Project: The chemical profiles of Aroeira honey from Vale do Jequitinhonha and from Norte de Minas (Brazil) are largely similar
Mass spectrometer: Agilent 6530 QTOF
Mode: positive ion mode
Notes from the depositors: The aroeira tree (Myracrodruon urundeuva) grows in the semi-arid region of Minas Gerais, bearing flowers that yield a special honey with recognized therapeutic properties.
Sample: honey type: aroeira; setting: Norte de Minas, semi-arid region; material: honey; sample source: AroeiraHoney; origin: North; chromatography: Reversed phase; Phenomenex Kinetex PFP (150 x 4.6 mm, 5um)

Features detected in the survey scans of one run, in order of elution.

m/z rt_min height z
245.089 11.62 1.3e3 -
255.116 11.62 1.3e3 -
277.095 11.62 1.2e3 -
270.111 11.62 1.2e3 -
279.113 11.62 1.2e3 -
460.157 11.62 1.0e3 -
149.054 11.63 2.6e3 -
141.954 11.63 1.3e3 -
393.195 11.63 1.3e3 -
137.091 11.63 1.2e3 -
133.059 11.63 1.1e3 -
121.059 11.64 4.3e3 -
229.136 11.64 2.2e3 -
349.089 11.64 2.2e3 -
297.107 11.64 2.1e3 -
135.112 11.65 3.0e3 -
265.019 11.65 1.9e3 -
269.095 11.65 1.7e3 -
279.156 11.65 1.3e3 -
281.044 11.65 1.2e3 -
216.117 11.65 1.2e3 -
383.189 11.65 1.1e3 -
148.107 11.66 3.6e3 -
528.217 11.66 1.5e3 -
395.161 11.66 1.3e3 -
381.080 11.66 1.2e3 -
259.117 11.66 1.2e3 -
268.062 11.67 1.8e3 -
385.141 11.67 1.6e3 -
346.176 11.67 1.5e3 -
193.116 11.67 1.4e3 -
209.109 11.67 1.2e3 -
155.103 11.67 1.0e3 -
170.992 11.67 1.0e3 -
223.126 11.67 4.8e3 -
337.115 11.67 2.8e3 -
537.248 11.67 2.8e3 1
412.173 11.67 1.9e3 -
111.081 11.67 1.3e3 -
237.097 11.67 1.3e3 -
153.126 11.67 1.3e3 -
217.101 11.67 1.2e3 -
127.069 11.67 1.1e3 -
347.178 11.67 1.0e3 -
144.097 11.67 1.0e3 -
227.121 11.68 4.0e3 -
191.100 11.68 2.8e3 -
261.098 11.69 4.2e3 -
217.074 11.69 2.0e3 -
268.058 11.69 1.9e3 -
119.081 11.69 1.2e3 -
154.119 11.69 1.1e3 -
194.114 11.69 1.0e3 -
414.193 11.70 2.1e3 -
331.103 11.70 1.4e3 -
369.055 11.70 1.4e3 -
280.146 11.70 1.3e3 -
112.951 11.70 1.3e3 -
223.092 11.70 1.2e3 -
118.912 11.71 1.9e3 -
331.170 11.71 1.4e3 -
450.212 11.71 1.3e3 -
287.144 11.71 1.3e3 -
186.145 11.71 1.2e3 -
373.179 11.72 4.1e3 1
406.214 11.72 2.8e3 2
243.116 11.72 2.3e3 -
133.094 11.72 1.8e3 -
286.141 11.72 1.7e3 -
265.099 11.72 1.3e3 -
446.173 11.72 1.2e3 -
318.120 11.72 2.7e3 -
297.236 11.72 2.3e3 -
353.097 11.72 2.2e3 -
395.199 11.72 1.5e3 -
313.148 11.72 1.5e3 -
111.038 11.72 1.3e3 -
432.186 11.72 1.2e3 2
317.154 11.72 1.2e3 -
334.139 11.73 2.4e3 -
450.206 11.73 1.8e3 -
279.153 11.73 1.7e3 -
308.082 11.73 1.7e3 -
255.113 11.73 1.2e3 -
221.112 11.74 1.2e3 -
144.077 11.74 1.1e3 -
312.121 11.74 1.1e3 -
130.061 11.75 4.3e3 -
410.145 11.75 3.1e3 1
307.141 11.75 1.1e3 -
455.178 11.76 2.7e3 1
331.166 11.76 1.6e3 -
179.138 11.76 1.1e3 -
217.095 11.77 1.5e3 -
142.118 11.77 1.3e3 -
243.151 11.77 2.0e3 -
348.118 11.77 1.8e3 -
123.112 11.77 1.6e3 -
245.073 11.77 1.6e3 -
307.106 11.77 1.5e3 -
